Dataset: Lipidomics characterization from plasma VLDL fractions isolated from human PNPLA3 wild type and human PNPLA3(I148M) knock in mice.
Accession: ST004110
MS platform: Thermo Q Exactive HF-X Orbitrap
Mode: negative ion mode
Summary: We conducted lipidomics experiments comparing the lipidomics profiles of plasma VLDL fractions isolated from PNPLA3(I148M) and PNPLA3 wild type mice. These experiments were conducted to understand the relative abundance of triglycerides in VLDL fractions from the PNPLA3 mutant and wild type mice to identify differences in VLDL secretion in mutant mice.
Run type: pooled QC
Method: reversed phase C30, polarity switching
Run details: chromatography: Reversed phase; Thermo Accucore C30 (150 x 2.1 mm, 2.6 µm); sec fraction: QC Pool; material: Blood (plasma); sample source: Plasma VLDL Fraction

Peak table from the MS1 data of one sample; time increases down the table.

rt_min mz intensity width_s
22.86 248.8975 8.7e5 10
22.88 249.0489 8.2e5 16
22.89 248.9052 6.2e5 8
22.94 696.6590 5.4e5 151
22.96 249.0486 8.0e5 4
22.97 249.0450 1.1e6 27
23.07 248.8965 6.4e5 4
23.15 248.9043 8.4e5 16
23.26 724.6903 4.8e5 150
23.26 248.9405 4.4e5 89
23.33 249.0417 7.8e5 7
23.43 248.8974 8.6e5 11
23.50 249.0449 1.0e6 44
23.62 248.9007 1.0e6 14
23.65 249.0491 7.7e5 19
23.78 249.0415 7.3e5 6
23.86 249.0493 7.5e5 8
23.93 248.9042 7.6e5 7
24.00 293.1763 6.3e5 322
24.07 249.0488 8.9e5 8
24.09 500.4392 7.2e5 149
24.09 640.5960 6.7e5 150
24.12 248.8969 7.5e5 8
24.16 249.9700 1.2e6 1292
24.19 249.0415 6.8e5 9
24.31 248.9043 8.3e5 14
24.33 248.8969 7.0e5 7
24.36 248.9006 1.0e6 25
24.37 583.5300 2.1e6 149
24.37 499.4360 1.8e6 150
24.37 556.5015 1.1e6 150
24.37 541.4832 7.1e5 151
24.38 249.0454 1.1e6 16
24.40 248.9849 1.2e6 14
24.43 584.5331 9.2e5 151
24.43 597.5461 5.2e5 150
24.49 249.0458 1.0e6 10
24.51 248.8969 7.2e5 10
24.60 249.0421 8.8e5 8
24.61 427.9715 5.5e5 147
24.66 751.7183 6.3e5 149
24.70 248.9849 1.3e6 19
24.72 555.4984 2.6e6 151
24.72 528.4702 1.2e6 151
24.75 612.5644 8.6e5 151
24.87 249.0492 8.2e5 10
24.94 249.0415 6.9e5 8
24.94 248.9928 6.0e5 38
24.94 248.9008 1.0e6 27
24.99 248.8968 6.7e5 10
25.01 426.9682 4.7e6 147
25.01 527.4671 2.7e6 151
25.01 249.0451 1.1e6 22
25.01 248.9042 8.4e5 9
25.01 513.4516 6.9e5 151
25.04 485.4203 5.9e5 152
25.04 569.5146 5.8e5 151
25.04 723.6872 8.2e5 150
25.06 249.0415 7.1e5 6
25.13 249.0491 7.5e5 4
25.14 248.9849 1.5e6 28
25.22 248.8976 7.5e5 11
25.29 229.0441 8.4e6 156
25.31 248.9047 5.8e5 8
25.31 251.0915 5.3e5 6
25.32 375.0980 5.0e5 5
25.33 299.0976 7.2e5 6
25.34 329.1082 1.0e7 7
25.34 215.1147 4.8e6 7
25.34 261.1206 3.3e6 6
25.34 201.0988 4.7e5 13
25.34 231.1099 4.4e5 6
25.35 367.1353 5.6e5 9
25.35 313.1633 5.3e5 5
25.35 588.8987 5.2e5 7
25.36 452.9234 1.1e6 5
25.36 427.1562 9.3e5 6
25.36 316.9481 2.8e6 5
25.36 359.1690 5.7e5 5
25.36 227.0283 5.2e5 7
25.37 343.1738 8.3e5 5
25.38 457.1670 8.4e5 6
25.38 389.1796 6.4e5 5
25.38 310.9313 5.6e5 6
25.38 362.9414 4.6e5 6
25.39 294.9537 5.9e5 7
25.40 242.9437 9.4e5 7
25.41 226.9659 1.3e6 7
25.41 254.9910 4.9e5 6
25.49 249.0451 4.9e5 1
25.52 235.9261 1.2e7 2
25.52 249.9770 8.6e6 2
25.52 231.9316 4.1e6 3
25.52 346.8721 3.6e6 2
25.52 348.8699 2.8e6 2
25.52 215.8683 2.1e6 2
25.52 257.9392 1.8e6 2
25.52 225.8972 1.7e6 2
25.52 217.8653 1.3e6 2
25.52 248.9581 1.3e6 3
25.52 205.8394 1.1e6 2
25.52 207.8365 1.1e6 2
25.52 248.9010 9.6e5 13
25.52 233.9306 7.9e5 2
25.52 239.9496 7.1e5 2
25.52 426.9681 6.7e5 3
25.52 352.8541 6.7e5 2
25.52 227.8942 6.3e5 2
25.52 207.9309 6.2e5 2
25.52 259.9360 6.2e5 2
25.52 283.8562 5.5e5 2
25.52 303.9139 4.7e5 2
25.52 356.9010 4.6e5 2
25.63 225.8971 4.3e5 1
25.64 336.8592 4.6e5 1
25.66 336.8593 7.9e5 1
25.69 336.8591 9.2e5 1
25.69 225.8972 4.9e5 3
25.76 336.8591 1.2e6 1
25.76 225.8971 4.3e5 2
25.79 336.8592 5.2e5 1
25.81 346.8721 5.2e5 3
25.97 336.8591 9.4e5 1
26.02 346.8721 5.0e5 3
26.94 212.9106 1.4e6 75
27.07 231.9315 1.8e6 1
27.07 346.8721 6.0e5 2
27.07 348.8698 4.7e5 2
27.35 348.8698 7.8e5 2
27.35 356.9010 5.3e5 2
27.35 231.9316 1.2e6 2
27.35 346.8721 1.1e6 2
27.40 235.9261 6.6e6 1
27.40 231.9316 2.9e6 1
27.40 346.8722 1.8e6 1
27.40 348.8699 1.3e6 1
27.40 356.9011 9.8e5 1
27.40 210.8838 7.6e5 1
27.40 225.8972 7.4e5 1
27.40 207.9309 6.4e5 1
27.40 212.8817 5.5e5 1
27.40 352.8541 4.9e5 2
27.40 233.9307 4.7e5 1
27.40 358.8991 4.6e5 1
28.01 248.9005 4.5e5 24
28.09 249.0456 4.4e5 11
28.14 249.0448 4.4e5 2
28.26 249.0479 4.3e5 2
28.34 249.0450 4.6e5 10
28.38 348.8697 7.3e5 6
28.44 248.9004 4.7e5 6
28.52 249.0429 4.2e5 4
28.62 346.8720 1.7e6 1
28.62 231.9315 1.6e6 1
28.62 348.8697 1.2e6 1
28.93 248.9014 4.9e5 13
